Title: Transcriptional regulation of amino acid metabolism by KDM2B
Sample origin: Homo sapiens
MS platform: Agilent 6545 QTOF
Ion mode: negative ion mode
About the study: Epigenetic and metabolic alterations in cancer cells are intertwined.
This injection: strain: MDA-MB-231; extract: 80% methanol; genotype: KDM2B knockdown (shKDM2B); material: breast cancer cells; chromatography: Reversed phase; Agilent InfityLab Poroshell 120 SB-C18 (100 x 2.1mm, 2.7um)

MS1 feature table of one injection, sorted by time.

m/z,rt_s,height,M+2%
233.1545,5,6.8e4,-
162.9854,8,5.0e4,-
207.8360,14,2.5e5,-
174.0080,17,5.6e4,-
207.9305,27,2.3e5,-
219.0311,39,5.1e4,-
135.0287,40,2.5e5,-
151.0601,46,4.1e4,-
162.9853,51,5.3e4,-
151.0601,51,4.0e4,-
163.0048,52,4.3e4,-
174.0444,56,8.2e4,-
409.2665,56,6.9e4,-
178.9768,57,3.6e5,-
644.2753,57,2.8e5,-
206.9719,57,2.6e5,-
352.2093,57,1.9e5,-
626.2654,57,1.4e5,-
222.9842,57,8.2e4,-
342.1797,57,6.4e4,32
634.2456,57,5.3e4,31
138.9197,58,9.9e4,-
140.9168,58,7.9e4,-
259.0477,58,4.6e4,-
166.9232,59,1.7e5,-
191.9452,59,4.2e4,-
168.8352,60,3.4e5,-
278.9073,60,3.1e5,45
146.9601,60,2.4e5,-
234.9769,60,2.2e5,-
392.8871,60,1.2e5,72
322.9410,60,7.4e4,37
152.9431,60,7.1e4,-
320.8866,60,6.7e4,-
122.9507,60,6.2e4,-
252.9011,60,5.4e4,-
219.9997,60,5.3e4,-
210.9492,60,5.3e4,-
306.9085,60,4.9e4,-
330.8775,60,4.1e4,-
164.0361,60,3.9e4,-
406.9103,60,3.9e4,-
420.1844,60,3.7e4,-
548.8517,60,3.7e4,-
418.8950,60,3.3e5,18
516.8976,60,2.6e5,47
244.9633,60,1.9e5,23
178.9479,60,1.7e5,-
312.9032,60,1.6e5,64
302.9692,60,1.5e5,-
154.9316,60,1.5e5,-
532.8753,60,1.5e5,28
500.9203,60,1.3e5,-
318.9466,60,1.2e5,-
189.9886,60,1.2e5,-
376.9101,60,1.1e5,73
200.9186,60,1.1e5,-
136.8709,60,1.0e5,-
249.0102,60,1.0e5,-
332.9798,60,9.2e4,-
180.8608,60,8.4e4,-
276.9538,60,8.3e4,-
501.9212,60,8.2e4,-
134.8739,60,8.1e4,-
502.9170,60,8.0e4,-
156.9285,60,7.9e4,-
292.9295,60,7.5e4,-
220.9965,60,7.3e4,-
186.9726,60,6.8e4,-
434.8689,60,6.6e4,-
328.8801,60,6.5e4,-
266.9247,60,6.2e4,-
348.9578,60,5.2e4,-
474.9223,60,4.8e4,-
254.8980,60,4.4e4,-
176.8251,60,3.9e4,-
442.8612,60,3.8e4,-
488.9015,60,3.7e4,-
308.9058,60,3.7e4,-
163.0409,61,6.5e4,-
544.9090,63,3.6e5,-
612.8958,63,3.0e5,-
240.9936,63,2.1e5,-
394.8906,63,1.5e5,-
129.9745,63,7.6e4,-
786.8439,63,3.0e5,-
308.9814,63,2.8e5,-
376.9691,63,2.5e5,-
510.8809,63,2.5e5,-
374.9069,63,2.4e5,-
442.8940,63,2.3e5,-
444.9566,63,2.0e5,-
646.8581,63,1.6e5,-
782.8322,63,9.3e4,-
721.8622,64,3.6e5,-
653.8759,64,3.0e5,-
857.8393,64,2.7e5,-
748.3711,64,2.1e5,-
925.8274,64,2.1e5,-
611.8933,64,1.8e5,-
810.8409,64,1.3e5,-
1073.7962,64,6.8e4,-
929.3381,65,2.8e5,-
767.3543,65,2.7e5,-
1012.7936,65,1.6e5,-
606.8788,65,1.4e5,-
128.9583,65,2.5e5,-
196.9463,65,1.0e5,-
166.9602,66,2.0e5,-
146.9453,66,1.3e5,-
172.9402,67,3.4e5,-
409.7442,67,2.7e5,-
118.9293,67,1.9e5,-
250.8427,67,1.7e5,-
648.6166,68,3.6e5,-
438.7227,68,3.2e5,-
555.6384,68,2.0e5,-
436.7177,68,1.8e5,-
527.6581,69,3.1e5,-
585.6163,69,3.0e5,-
499.6771,69,2.7e5,-
447.7094,69,2.3e5,-
613.5967,69,2.0e5,-
492.6546,70,2.5e5,-
138.9196,70,1.8e5,-
609.5707,70,1.6e5,-
836.4190,70,1.6e5,-
834.4222,70,1.4e5,-
759.4890,70,1.3e5,-
491.6567,70,1.1e5,-
140.9168,70,9.2e4,-
379.7424,71,3.7e5,-
806.4487,71,3.4e5,-
524.6620,71,3.3e5,-
497.6800,71,3.2e5,-
600.5933,71,2.9e5,-
627.5362,71,2.8e5,-
405.7168,71,2.8e5,-
610.5695,71,2.8e5,-
589.5716,71,2.6e5,-
814.3915,71,2.6e5,-
694.4804,71,2.5e5,-
718.5036,71,2.5e5,-
684.5422,71,2.5e5,-
615.5932,71,2.4e5,-
631.5619,71,2.3e5,-
688.5372,71,2.3e5,-
378.7439,71,2.3e5,-
639.5478,71,2.3e5,-
691.5167,71,2.2e5,-
583.5883,71,2.2e5,-
776.4611,71,2.0e5,-
521.6333,71,1.9e5,-
424.7191,71,1.9e5,-
591.5685,71,1.9e5,-
760.4916,71,1.9e5,-
749.4733,71,1.8e5,-
690.5310,71,1.8e5,-
687.5148,71,1.8e5,-
787.4409,71,1.7e5,-
366.7595,71,1.6e5,-
860.4139,71,1.6e5,-
647.5289,71,1.6e5,-
483.6704,71,1.5e5,-
728.4840,71,1.4e5,-
668.5270,71,1.3e5,-
563.6266,71,1.3e5,-
699.5024,71,1.3e5,-
970.2981,71,1.0e5,-
789.4667,71,9.0e4,-
812.3942,71,3.7e5,-
604.5827,71,3.7e5,-
674.5096,71,3.6e5,-
680.5020,71,3.5e5,-
720.5009,71,3.5e5,-
581.5908,71,3.4e5,-
551.6120,71,3.4e5,-
790.4303,71,3.4e5,-
636.5212,71,3.4e5,-
553.6106,71,3.3e5,-
495.6505,71,3.2e5,-
546.6228,71,3.1e5,-
634.5260,71,3.1e5,-
473.6532,71,3.0e5,-
611.5684,71,2.8e5,-
808.4007,71,2.8e5,-
777.4553,71,2.8e5,-
662.5428,71,2.7e5,-
571.6046,71,2.6e5,-
381.7385,71,2.4e5,-
633.5578,71,2.3e5,-
669.5269,71,2.3e5,-
658.5525,71,2.2e5,-
617.5908,71,2.2e5,-
656.5150,71,2.0e5,-
820.4501,71,2.0e5,-
729.4816,71,2.0e5,-
762.4869,71,1.9e5,-
463.6753,71,1.9e5,-
726.4861,71,1.8e5,-
858.4187,71,1.8e5,-
818.4524,71,1.7e5,-
692.4838,71,1.7e5,-
785.4436,71,1.5e5,-
597.5599,71,1.5e5,-
605.5782,71,1.4e5,-
721.4939,71,1.4e5,-
641.5462,71,1.4e5,-
716.5080,71,1.3e5,-
376.7382,71,1.1e5,-
854.4270,71,1.1e5,-
349.7642,71,1.1e5,-
436.8518,72,3.3e5,-
367.7523,72,3.1e5,-
474.6527,72,2.7e5,-
552.7692,72,2.2e5,-
700.5367,72,2.2e5,-
503.6308,72,2.1e5,-
425.7113,72,2.0e5,-
496.8080,72,1.8e5,-
856.4228,72,1.4e5,-
339.7714,72,1.4e5,-
395.7328,72,1.4e5,-
451.8663,73,3.7e5,-
239.9245,73,2.8e5,-
343.9011,73,2.8e5,-
357.8389,73,2.5e5,-
509.8255,73,2.1e5,-
449.8699,73,2.0e5,-
299.8800,73,2.0e5,-
176.0084,73,2.0e5,-
297.8830,73,1.9e5,-
189.9878,73,1.9e5,-
465.6960,73,1.4e5,-
333.9528,74,3.7e5,-
380.9381,74,3.7e5,-
183.9620,74,3.6e5,-
414.7835,74,3.2e5,-
319.9220,74,3.0e5,-
513.8675,74,3.0e5,-
382.9348,74,2.9e5,-
463.8592,74,2.9e5,-
521.8186,74,2.4e5,-
440.8939,74,2.2e5,-
321.9192,74,2.1e5,-
356.8245,74,1.8e5,-
571.8270,74,1.7e5,-
175.0236,74,1.6e5,-
104.0338,74,1.2e5,-
367.1058,74,3.7e5,-
457.9540,74,3.1e5,-
242.0794,74,2.8e5,-
632.7188,74,2.6e5,-
347.9425,74,2.6e5,-
221.9834,74,2.5e5,-
630.7223,74,2.4e5,-
362.9980,74,2.4e5,-
476.7836,74,2.2e5,-
450.9093,74,2.2e5,-
501.8811,74,2.2e5,-
523.8642,74,2.2e5,-
577.9127,74,2.1e5,-
214.0481,74,2.0e5,-
251.9888,74,1.7e5,-
350.0312,74,1.7e5,-
352.0280,74,1.6e5,-
126.0018,74,1.5e5,-
339.9910,74,1.5e5,-
575.8672,74,1.4e5,-
190.9041,74,1.3e5,-
690.6800,74,1.2e5,-
258.8733,74,1.2e5,-
192.9014,74,1.1e5,-
409.9867,74,9.6e4,-
392.9506,75,3.6e5,-
286.0603,75,3.3e5,-
435.9716,75,3.2e5,-
354.0724,75,3.1e5,-
172.8981,75,3.0e5,-
408.7758,75,2.9e5,-
207.0438,75,2.9e5,-
136.0321,75,2.7e5,-
294.0692,75,2.7e5,-
325.9604,75,2.3e5,-
373.9709,75,2.3e5,-
563.8800,75,2.1e5,-
594.7465,75,2.0e5,-
412.0312,75,1.9e5,-
399.9946,75,1.9e5,-
519.9537,75,1.7e5,-
585.8665,75,1.6e5,-
325.1251,75,1.6e5,-
636.7614,75,1.5e5,-
284.9160,75,1.4e5,-
574.9096,75,1.4e5,-
617.9298,75,1.3e5,-
437.9689,75,1.2e5,-
705.8222,75,1.2e5,-
643.8249,75,1.2e5,-
306.9683,75,1.2e5,-
193.9986,75,1.1e5,-
469.9890,75,1.0e5,-
718.7453,75,9.5e4,-
752.6767,75,8.8e4,-
159.9641,75,8.8e4,-
696.7639,76,3.7e5,-
405.0913,76,3.6e5,-
652.8007,76,3.3e5,-
574.7602,76,3.3e5,-
247.0571,76,3.0e5,-
516.8023,76,2.9e5,-
674.7810,76,2.8e5,-
516.9502,76,2.7e5,-
230.8577,76,2.4e5,-
625.8825,76,2.4e5,-
492.8235,76,2.2e5,-
512.9095,76,2.0e5,-
365.0729,76,2.0e5,-
692.7226,76,2.0e5,-
475.9896,76,2.0e5,-
354.8272,76,1.9e5,-
416.8283,76,1.9e5,-
497.9719,76,1.9e5,-
395.0958,76,1.8e5,-
374.8609,76,1.7e5,-
427.0732,76,1.6e5,-
596.7433,76,1.6e5,-
527.9041,76,1.5e5,-
152.0012,76,1.5e5,-
110.0000,76,1.5e5,-
656.7464,76,1.3e5,-
536.7868,76,1.2e5,-
264.8372,76,1.1e5,-
794.7412,76,1.0e5,-
422.8033,76,1.0e5,-
259.8081,76,9.2e4,-
290.8610,76,3.6e5,-
225.0612,76,3.2e5,-
300.0490,76,2.9e5,-
323.0786,76,2.5e5,-
406.0751,76,2.4e5,-
212.0226,76,1.8e5,-
282.0650,76,1.6e5,-
345.0884,76,1.6e5,-
316.9097,76,1.3e5,-
542.4512,76,1.1e5,-
525.0506,76,1.0e5,-
260.0886,76,1.0e5,-
754.7223,76,8.8e4,-
157.0356,77,2.8e5,-
525.9148,77,1.9e5,-
445.9753,77,1.9e5,-
467.9567,77,1.6e5,-
824.0096,77,1.2e5,-
257.8111,77,9.5e4,-
486.0173,77,9.1e4,-
685.0063,77,8.7e4,-
210.9620,77,7.3e4,-
347.9982,78,3.6e5,-
233.0776,78,3.6e5,-
285.9978,78,2.9e5,-
463.9160,78,2.8e5,-
377.0855,78,2.5e5,-
345.9539,78,2.2e5,-
366.0575,78,2.2e5,-
521.8738,78,2.1e5,-
344.0755,78,1.8e5,-
523.8712,78,1.7e5,-
465.9141,78,1.7e5,-
281.9559,78,1.7e5,-
318.0593,78,1.6e5,-
583.8752,78,1.6e5,-
428.0580,78,1.6e5,-
523.0773,78,1.5e5,-
122.9744,78,1.4e5,-
704.0514,78,1.4e5,-
199.0183,78,1.3e5,-
579.8321,78,1.3e5,-
867.9742,78,1.2e5,-
511.4511,78,1.2e5,-
845.9924,78,9.1e4,-
168.8351,78,8.9e4,-
365.9380,78,7.5e4,-
267.9632,78,7.2e4,-
570.4100,78,7.1e4,-
500.9729,78,6.4e4,-
462.6932,78,6.2e4,-
253.0499,78,6.0e4,-
697.7459,78,5.8e4,-
309.9771,78,5.3e4,-
169.8330,78,5.2e4,-
367.9358,78,4.6e4,-
403.9134,78,2.6e5,-
203.0664,78,2.3e5,-
193.8147,78,1.7e5,-
283.9536,78,1.6e5,-
188.0199,78,1.5e5,-
459.8742,78,1.3e5,-
222.0071,78,1.2e5,-
247.9762,78,1.1e5,-
